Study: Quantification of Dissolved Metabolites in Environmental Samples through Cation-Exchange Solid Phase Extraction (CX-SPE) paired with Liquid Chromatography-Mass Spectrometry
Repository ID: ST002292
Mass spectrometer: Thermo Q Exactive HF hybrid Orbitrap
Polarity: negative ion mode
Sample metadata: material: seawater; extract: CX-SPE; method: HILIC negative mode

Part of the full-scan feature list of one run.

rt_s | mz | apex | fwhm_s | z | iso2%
190 | 159.030 | 4.2e4 | 9 | - | -
190 | 340.149 | 4.0e4 | 7 | - | -
191 | 214.080 | 2.7e5 | 66 | 1 | -
191 | 126.952 | 6.7e4 | 8 | - | -
191 | 128.009 | 6.3e4 | 9 | - | -
191 | 130.057 | 6.0e4 | 9 | - | -
191 | 230.105 | 5.6e4 | 7 | - | -
191 | 196.910 | 4.2e4 | 9 | - | -
191 | 111.008 | 4.2e4 | 24 | - | -
191 | 134.046 | 4.1e4 | 14 | - | -
191 | 111.044 | 4.1e4 | 37 | - | -
192 | 61.027 | 6.9e4 | 14 | - | -
193 | 137.035 | 1.5e5 | 44 | - | -
193 | 191.057 | 4.4e4 | 27 | - | -
193 | 197.083 | 3.9e4 | 14 | - | -
193 | 61.002 | 2.8e5 | 12 | - | -
193 | 66.009 | 2.5e5 | 4 | - | -
193 | 272.019 | 1.6e5 | 158 | - | -
193 | 202.073 | 9.8e4 | 9 | - | -
193 | 212.017 | 7.4e4 | 95 | - | -
193 | 166.957 | 6.3e4 | 19 | - | -
193 | 176.082 | 6.3e4 | 25 | - | -
193 | 165.041 | 5.3e4 | 12 | - | -
193 | 312.172 | 4.5e4 | 11 | - | -
193 | 131.064 | 4.4e4 | 11 | - | -
193 | 179.057 | 3.8e4 | 16 | - | -
193 | 269.249 | 3.7e4 | 7 | - | -
194 | 109.941 | 4.2e4 | 23 | - | -
195 | 228.070 | 5.4e4 | 93 | - | -
195 | 178.054 | 5.2e4 | 29 | - | -
195 | 247.061 | 3.9e4 | 7 | - | -
196 | 167.053 | 1.3e5 | 12 | - | -
196 | 172.097 | 4.9e4 | 23 | - | -
196 | 227.057 | 4.8e4 | 35 | - | -
196 | 117.928 | 3.7e4 | 33 | - | -
197 | 326.188 | 5.1e4 | 78 | - | -
197 | 94.962 | 4.4e4 | 95 | - | -
197 | 78.973 | 4.4e4 | 21 | - | -
198 | 61.005 | 5.1e4 | 11 | - | -
198 | 134.972 | 3.8e4 | 10 | - | -
199 | 136.040 | 3.8e4 | 17 | - | -
200 | 200.057 | 5.4e4 | 22 | - | -
200 | 255.100 | 4.5e4 | 16 | - | -
200 | 116.959 | 4.0e4 | 18 | - | -
200 | 215.093 | 3.9e4 | 22 | - | -
201 | 159.067 | 2.8e5 | 18 | - | -
201 | 90.009 | 2.4e5 | 7 | - | -
201 | 172.062 | 1.9e5 | 18 | - | -
201 | 144.056 | 1.8e5 | 8 | - | -
201 | 198.078 | 1.7e5 | 8 | - | -
201 | 89.013 | 1.6e5 | 8 | - | -
201 | 210.078 | 1.0e5 | 9 | - | -
201 | 146.035 | 9.6e4 | 8 | - | -
201 | 216.089 | 9.3e4 | 8 | - | -
201 | 156.056 | 8.9e4 | 10 | - | -
201 | 158.046 | 8.6e4 | 8 | - | -
201 | 115.029 | 7.9e4 | 9 | - | -
201 | 155.035 | 6.4e4 | 20 | - | -
201 | 142.040 | 6.3e4 | 19 | - | -
201 | 257.116 | 4.0e4 | 10 | - | -
201 | 241.085 | 3.8e4 | 15 | - | -
202 | 135.067 | 2.1e5 | 8 | - | -
202 | 237.090 | 6.6e4 | 8 | - | -
202 | 187.073 | 5.9e4 | 6 | - | -
202 | 147.031 | 5.6e4 | 16 | - | -
202 | 146.046 | 5.2e4 | 8 | - | -
202 | 176.057 | 4.8e4 | 13 | - | -
202 | 229.084 | 4.7e4 | 12 | - | -
202 | 123.019 | 4.6e4 | 6 | - | -
202 | 218.105 | 4.6e4 | 14 | - | -
202 | 121.059 | 4.6e4 | 15 | - | -
202 | 172.070 | 4.5e4 | 17 | - | -
202 | 242.105 | 3.6e4 | 15 | - | -
203 | 285.271 | 4.2e4 | 45 | - | -
204 | 65.997 | 2.6e5 | 5 | - | -
204 | 108.019 | 1.9e5 | 6 | - | -
204 | 160.991 | 1.3e5 | 13 | - | -
204 | 200.002 | 8.4e4 | 12 | - | -
204 | 223.073 | 6.4e4 | 8 | - | -
204 | 199.073 | 5.9e4 | 18 | - | -
204 | 176.094 | 4.9e4 | 8 | - | -
204 | 146.054 | 4.7e4 | 9 | - | -
204 | 252.100 | 3.9e4 | 6 | - | -
204 | 257.240 | 3.9e4 | 34 | - | -
204 | 126.030 | 3.8e4 | 15 | - | -
205 | 138.986 | 5.9e4 | 9 | - | -
205 | 87.019 | 5.0e4 | 30 | - | -
206 | 154.025 | 5.3e4 | 7 | - | -
207 | 88.039 | 5.9e4 | 13 | - | -
207 | 168.030 | 5.3e4 | 9 | - | -
207 | 94.996 | 4.6e4 | 111 | - | -
208 | 225.077 | 5.1e4 | 36 | - | -
208 | 170.101 | 4.2e4 | 20 | - | -
208 | 134.972 | 3.9e4 | 13 | - | -
209 | 130.938 | 1.8e5 | 9 | - | -
209 | 183.992 | 3.8e4 | 12 | - | -
210 | 127.039 | 1.3e5 | 40 | - | -
210 | 61.017 | 1.1e5 | 10 | - | -
210 | 83.049 | 5.9e4 | 40 | - | -
211 | 166.014 | 4.2e4 | 20 | - | -
211 | 61.009 | 3.7e4 | 8 | - | -
212 | 142.014 | 4.4e4 | 14 | - | -
213 | 163.006 | 4.3e4 | 18 | - | -
213 | 111.008 | 3.7e4 | 18 | - | -
213 | 138.940 | 3.7e4 | 9 | - | -
214 | 174.889 | 4.7e4 | 5 | - | -
215 | 78.973 | 4.8e4 | 48 | - | -
215 | 122.024 | 4.8e4 | 24 | - | -
215 | 172.891 | 3.8e4 | 6 | - | -
216 | 61.027 | 6.8e4 | 35 | - | -
216 | 227.153 | 6.5e4 | 32 | - | -
216 | 95.984 | 3.8e4 | 22 | - | -
217 | 134.071 | 1.3e5 | 5 | - | -
217 | 141.074 | 7.8e4 | 21 | - | -
217 | 212.133 | 5.8e4 | 10 | - | -
217 | 84.027 | 5.3e4 | 20 | - | -
217 | 183.004 | 3.8e4 | 19 | - | -
218 | 123.067 | 1.8e5 | 4 | - | -
218 | 142.040 | 4.7e4 | 7 | - | -
218 | 182.047 | 4.2e4 | 16 | - | -
219 | 101.060 | 1.7e5 | 157 | - | -
219 | 215.002 | 1.3e5 | 10 | - | -
219 | 242.013 | 5.8e4 | 16 | - | -
220 | 288.058 | 7.2e4 | 9 | - | -
220 | 230.013 | 6.0e4 | 11 | - | -
220 | 140.985 | 4.3e4 | 55 | - | -
220 | 170.082 | 3.7e4 | 49 | - | -
221 | 212.132 | 6.6e4 | 19 | - | -
221 | 154.014 | 5.6e4 | 11 | - | -
221 | 215.010 | 4.6e4 | 113 | - | -
221 | 189.981 | 4.1e4 | 8 | - | -
222 | 61.004 | 6.7e4 | 10 | - | -
222 | 97.065 | 3.8e4 | 9 | - | -
223 | 202.978 | 7.5e4 | 8 | - | -
223 | 127.076 | 7.1e4 | 10 | - | -
223 | 139.014 | 4.4e4 | 14 | - | -
224 | 201.023 | 2.7e5 | 9 | - | -
224 | 155.071 | 8.7e4 | 5 | - | -
224 | 178.054 | 4.4e4 | 16 | - | -
224 | 227.057 | 4.8e4 | 49 | - | -
225 | 312.172 | 4.4e4 | 65 | - | -
225 | 121.954 | 4.0e4 | 6 | - | -
226 | 103.039 | 9.4e4 | 26 | - | -
227 | 134.071 | 1.7e5 | 8 | - | -
227 | 98.035 | 9.8e4 | 11 | - | -
227 | 187.073 | 5.3e4 | 11 | - | -
227 | 215.068 | 4.1e4 | 6 | - | -
227 | 215.105 | 4.1e4 | 12 | - | -
227 | 187.081 | 3.8e4 | 6 | - | -
227 | 178.062 | 3.6e4 | 10 | - | -
228 | 90.009 | 2.4e5 | 8 | - | -
228 | 123.067 | 2.3e5 | 13 | - | -
228 | 172.062 | 2.0e5 | 8 | - | -
228 | 93.008 | 1.9e5 | 13 | - | -
228 | 146.072 | 1.7e5 | 7 | - | -
228 | 108.019 | 1.6e5 | 8 | - | -
228 | 116.024 | 1.5e5 | 7 | - | -
228 | 69.008 | 1.4e5 | 8 | - | -
228 | 161.083 | 1.3e5 | 12 | - | -
228 | 161.046 | 1.2e5 | 7 | - | -
228 | 89.013 | 1.1e5 | 7 | - | -
228 | 119.024 | 9.6e4 | 13 | - | -
228 | 79.029 | 9.3e4 | 10 | - | -
228 | 92.032 | 9.3e4 | 12 | - | -
228 | 148.062 | 8.7e4 | 11 | - | -
228 | 158.072 | 8.6e4 | 9 | - | -
228 | 110.043 | 7.8e4 | 10 | - | -
228 | 117.045 | 7.8e4 | 5 | - | -
228 | 117.020 | 7.1e4 | 6 | - | -
228 | 76.003 | 6.7e4 | 8 | - | -
228 | 174.067 | 6.5e4 | 15 | - | -
228 | 84.044 | 6.4e4 | 10 | - | -
228 | 95.060 | 6.0e4 | 8 | - | -
228 | 229.084 | 6.0e4 | 10 | - | -
228 | 115.029 | 5.7e4 | 20 | - | -
228 | 147.031 | 5.5e4 | 14 | - | -
228 | 201.089 | 5.5e4 | 21 | - | -
228 | 223.073 | 5.4e4 | 7 | - | -
228 | 241.085 | 5.4e4 | 10 | - | -
228 | 94.004 | 4.7e4 | 9 | - | -
228 | 251.105 | 3.8e4 | 8 | - | -
228 | 129.030 | 3.8e4 | 39 | - | -
229 | 95.024 | 2.4e5 | 8 | - | -
229 | 111.055 | 2.3e5 | 8 | - | -
229 | 138.066 | 2.3e5 | 11 | - | -
229 | 162.067 | 2.0e5 | 14 | - | -
229 | 162.078 | 1.9e5 | 15 | - | -
229 | 65.997 | 1.8e5 | 8 | - | -
229 | 84.019 | 1.1e5 | 10 | - | -
229 | 109.051 | 9.1e4 | 11 | - | -
229 | 150.030 | 6.6e4 | 5 | - | -
229 | 218.105 | 5.1e4 | 13 | - | -
229 | 115.050 | 4.5e4 | 10 | - | -
229 | 180.077 | 4.2e4 | 17 | - | -
229 | 172.070 | 4.0e4 | 29 | - | -
229 | 269.104 | 4.0e4 | 17 | - | -
229 | 207.050 | 4.0e4 | 22 | - | -
230 | 67.029 | 1.5e5 | 13 | - | -
230 | 125.035 | 1.1e5 | 23 | - | -
230 | 76.987 | 9.0e4 | 8 | - | -
230 | 153.030 | 5.2e4 | 10 | - | -
230 | 185.154 | 4.4e4 | 75 | - | -
230 | 125.071 | 3.8e4 | 11 | - | -
231 | 115.039 | 2.4e5 | 51 | - | -
231 | 200.002 | 9.0e4 | 9 | - | -
231 | 110.975 | 7.5e4 | 9 | - | -
231 | 258.922 | 5.5e4 | 76 | - | -
231 | 281.249 | 5.5e4 | 61 | - | -
231 | 241.218 | 5.0e4 | 80 | - | -
231 | 94.962 | 4.9e4 | 26 | - | -
231 | 164.057 | 4.0e4 | 8 | - | -
231 | 205.073 | 3.8e4 | 10 | - | -
232 | 232.925 | 1.3e5 | 76 | - | -
232 | 194.906 | 1.1e5 | 60 | - | -
232 | 286.913 | 1.0e5 | 39 | - | -
232 | 164.035 | 8.9e4 | 10 | - | -
232 | 288.909 | 3.8e4 | 31 | - | -
233 | 113.023 | 7.5e4 | 13 | - | -
233 | 100.003 | 5.7e4 | 16 | - | -
233 | 162.023 | 4.1e4 | 22 | - | -
234 | 108.056 | 2.5e5 | 5 | - | -
234 | 173.083 | 2.4e5 | 12 | - | -
234 | 149.046 | 2.1e5 | 4 | - | -
234 | 198.078 | 2.0e5 | 13 | - | -
234 | 216.089 | 1.7e5 | 5 | - | -
234 | 161.083 | 1.6e5 | 4 | - | -
234 | 160.062 | 1.5e5 | 11 | - | -
234 | 202.073 | 1.4e5 | 17 | - | -
234 | 158.046 | 1.3e5 | 10 | - | -
234 | 104.024 | 1.2e5 | 13 | - | -
234 | 135.055 | 1.2e5 | 12 | - | -
234 | 190.073 | 1.2e5 | 13 | - | -
234 | 210.078 | 1.2e5 | 10 | - | -
234 | 133.059 | 1.1e5 | 7 | - | -
234 | 111.019 | 1.1e5 | 15 | - | -
234 | 107.037 | 1.0e5 | 12 | - | -
234 | 94.040 | 9.2e4 | 18 | - | -
234 | 191.093 | 8.8e4 | 15 | - | -
234 | 146.035 | 8.7e4 | 16 | - | -
234 | 199.073 | 8.1e4 | 10 | - | -
234 | 204.089 | 7.8e4 | 14 | - | -
234 | 137.046 | 7.4e4 | 11 | - | -
234 | 146.046 | 6.6e4 | 16 | - | -
234 | 176.094 | 6.4e4 | 9 | - | -
234 | 211.074 | 6.3e4 | 23 | - | -
234 | 149.083 | 6.0e4 | 19 | - | -
234 | 230.105 | 5.2e4 | 10 | - | -
234 | 197.083 | 5.0e4 | 22 | - | -
234 | 255.100 | 4.9e4 | 25 | - | -
234 | 242.105 | 4.7e4 | 18 | - | -
234 | 122.054 | 4.4e4 | 11 | - | -
234 | 178.073 | 4.3e4 | 13 | - | -
234 | 193.073 | 3.7e4 | 10 | - | -
235 | 87.008 | 2.5e5 | 66 | - | -
236 | 194.076 | 1.0e5 | 43 | - | -
236 | 198.954 | 4.9e4 | 92 | - | -
237 | 61.001 | 2.6e5 | 7 | - | -
237 | 209.999 | 1.2e5 | 42 | - | -
237 | 260.130 | 5.7e4 | 85 | - | -
237 | 155.946 | 4.9e4 | 89 | - | -
238 | 90.027 | 5.1e4 | 24 | - | -
238 | 139.975 | 4.3e4 | 19 | - | -
238 | 61.010 | 4.0e4 | 29 | - | -
238 | 61.027 | 7.1e4 | 16 | - | -
238 | 168.030 | 6.6e4 | 19 | - | -
238 | 227.147 | 5.6e4 | 49 | - | -
238 | 265.158 | 4.2e4 | 14 | - | -
239 | 230.105 | 5.4e4 | 9 | - | -
240 | 61.004 | 5.2e4 | 9 | - | -
242 | 125.899 | 8.7e4 | 22 | - | -
242 | 114.029 | 6.4e4 | 13 | - | -
242 | 201.089 | 6.1e4 | 8 | - | -
242 | 227.105 | 5.2e4 | 20 | - | -
242 | 158.035 | 4.3e4 | 12 | - | -
243 | 113.032 | 5.8e4 | 15 | - | -
243 | 212.131 | 5.6e4 | 9 | - | -
243 | 560.876 | 4.3e4 | 8 | - | -
243 | 78.918 | 3.9e4 | 33 | - | -
244 | 326.115 | 5.3e4 | 13 | - | -
244 | 285.271 | 3.8e4 | 14 | - | -
244 | 288.910 | 3.8e4 | 10 | - | -
245 | 158.126 | 5.1e4 | 53 | - | -
245 | 134.972 | 4.5e4 | 57 | - | -
246 | 146.054 | 4.4e4 | 8 | - | -
246 | 225.077 | 4.3e4 | 59 | - | -
246 | 147.031 | 4.1e4 | 8 | - | -
247 | 242.013 | 8.5e4 | 15 | - | -
247 | 211.277 | 5.3e4 | 55 | - | -
247 | 155.018 | 4.0e4 | 12 | - | -
249 | 256.029 | 5.2e4 | 20 | - | -
249 | 205.050 | 3.8e4 | 39 | - | -
250 | 94.963 | 3.9e4 | 35 | - | -
250 | 164.002 | 3.7e4 | 26 | - | -
251 | 210.019 | 6.5e4 | 15 | - | -
251 | 108.995 | 4.3e4 | 52 | - | -
251 | 254.104 | 3.6e4 | 28 | - | -
252 | 326.188 | 5.3e4 | 54 | - | -
253 | 124.001 | 4.6e4 | 5 | - | -
253 | 192.030 | 4.4e4 | 20 | - | -
253 | 265.157 | 4.4e4 | 26 | - | -
254 | 134.071 | 2.3e5 | 8 | - | -
254 | 121.040 | 2.1e5 | 7 | - | -
254 | 174.078 | 1.5e5 | 8 | - | -
254 | 161.046 | 1.4e5 | 7 | - | -
254 | 158.046 | 1.4e5 | 12 | - | -
254 | 160.051 | 1.3e5 | 11 | - | -
254 | 160.062 | 1.3e5 | 13 | - | -
254 | 201.078 | 1.1e5 | 21 | - | -
254 | 165.077 | 1.1e5 | 16 | - | -
254 | 158.072 | 9.6e4 | 22 | - | -
254 | 174.067 | 9.0e4 | 17 | - | -
254 | 199.073 | 8.9e4 | 6 | - | -
254 | 135.030 | 8.6e4 | 20 | - | -
254 | 191.057 | 6.8e4 | 8 | - | -
254 | 147.031 | 6.6e4 | 17 | - | -
254 | 93.045 | 6.2e4 | 13 | - | -
254 | 201.089 | 6.2e4 | 12 | - | -
254 | 227.143 | 6.1e4 | 10 | - | -
254 | 96.044 | 5.8e4 | 10 | - | -
254 | 182.047 | 5.6e4 | 7 | - | -
254 | 158.016 | 5.5e4 | 8 | - | -
254 | 151.051 | 4.8e4 | 29 | - | -
254 | 170.072 | 4.4e4 | 9 | - | -
254 | 159.030 | 4.1e4 | 14 | - | -
254 | 125.071 | 4.0e4 | 16 | - | -
254 | 90.009 | 2.9e5 | 5 | - | -
254 | 162.067 | 2.7e5 | 7 | - | -
254 | 93.008 | 2.4e5 | 6 | - | -
254 | 172.062 | 2.4e5 | 13 | - | -
254 | 198.078 | 2.4e5 | 7 | - | -
254 | 119.060 | 1.5e5 | 12 | - | -
254 | 173.046 | 1.2e5 | 8 | - | -
254 | 183.067 | 1.2e5 | 11 | - | -
254 | 156.056 | 1.1e5 | 8 | - | -
254 | 119.024 | 1.1e5 | 7 | - | -
254 | 212.878 | 6.3e4 | 33 | - | -
254 | 100.003 | 4.0e4 | 47 | - | -
255 | 95.024 | 3.0e5 | 8 | - | -
255 | 96.056 | 2.9e5 | 8 | - | -
255 | 175.062 | 2.7e5 | 11 | - | -
255 | 177.078 | 2.7e5 | 15 | - | -
255 | 65.997 | 2.6e5 | 7 | - | -
255 | 214.081 | 2.6e5 | 9 | - | -
255 | 138.066 | 2.6e5 | 8 | - | -
255 | 116.024 | 2.5e5 | 6 | - | -
255 | 107.024 | 2.5e5 | 8 | - | -
255 | 123.067 | 2.4e5 | 8 | - | -
255 | 108.056 | 2.4e5 | 12 | - | -
255 | 189.078 | 2.3e5 | 13 | - | -
255 | 99.019 | 2.3e5 | 14 | - | -
255 | 67.029 | 2.2e5 | 9 | - | -
255 | 149.046 | 2.1e5 | 7 | - | -
255 | 162.078 | 2.1e5 | 7 | - | -
255 | 108.019 | 2.1e5 | 7 | - | -
255 | 97.040 | 2.0e5 | 7 | - | -
255 | 161.083 | 1.7e5 | 8 | - | -
255 | 79.029 | 1.6e5 | 6 | - | -
255 | 104.024 | 1.5e5 | 15 | - | -
255 | 76.987 | 1.4e5 | 12 | - | -
255 | 84.019 | 1.4e5 | 8 | - | -
255 | 202.073 | 1.3e5 | 7 | - | -
255 | 148.062 | 1.1e5 | 21 | - | -
255 | 228.089 | 1.0e5 | 13 | - | -
255 | 138.030 | 9.5e4 | 13 | - | -
255 | 151.062 | 8.9e4 | 8 | - | -
255 | 98.035 | 8.8e4 | 20 | - | -
255 | 95.975 | 8.5e4 | 23 | - | -
255 | 76.003 | 8.2e4 | 9 | - | -
255 | 94.004 | 7.7e4 | 6 | - | -
255 | 178.062 | 7.6e4 | 8 | - | -
255 | 134.059 | 7.6e4 | 23 | - | -
255 | 237.090 | 7.4e4 | 10 | - | -
255 | 150.030 | 7.2e4 | 17 | - | -
255 | 61.027 | 7.2e4 | 22 | - | -
255 | 119.035 | 7.1e4 | 14 | - | -
255 | 117.045 | 7.0e4 | 23 | - | -
255 | 137.046 | 6.9e4 | 17 | - | -
255 | 140.046 | 6.9e4 | 17 | - | -
255 | 112.039 | 6.7e4 | 27 | - | -
255 | 149.083 | 6.6e4 | 20 | - | -
255 | 255.100 | 5.8e4 | 22 | - | -
255 | 180.077 | 5.3e4 | 22 | - | -
255 | 242.105 | 5.0e4 | 10 | - | -
255 | 134.046 | 4.4e4 | 15 | - | -
255 | 172.051 | 4.3e4 | 11 | - | -
255 | 112.051 | 3.8e4 | 17 | - | -
256 | 69.008 | 1.4e5 | 11 | - | -
256 | 140.985 | 5.7e4 | 51 | - | -
256 | 193.073 | 4.3e4 | 27 | - | -
256 | 126.030 | 3.8e4 | 6 | - | -
257 | 208.934 | 2.3e5 | 108 | - | -
257 | 157.086 | 4.4e4 | 45 | - | -
257 | 219.175 | 3.8e4 | 14 | - | -
258 | 421.170 | 6.4e4 | 20 | - | -
258 | 108.045 | 5.2e4 | 15 | - | -
258 | 170.082 | 4.9e4 | 53 | - | -
258 | 103.039 | 3.8e4 | 24 | - | -
258 | 127.076 | 3.7e4 | 39 | - | -
258 | 251.105 | 3.7e4 | 11 | - | -
259 | 473.283 | 9.8e4 | 8 | - | -
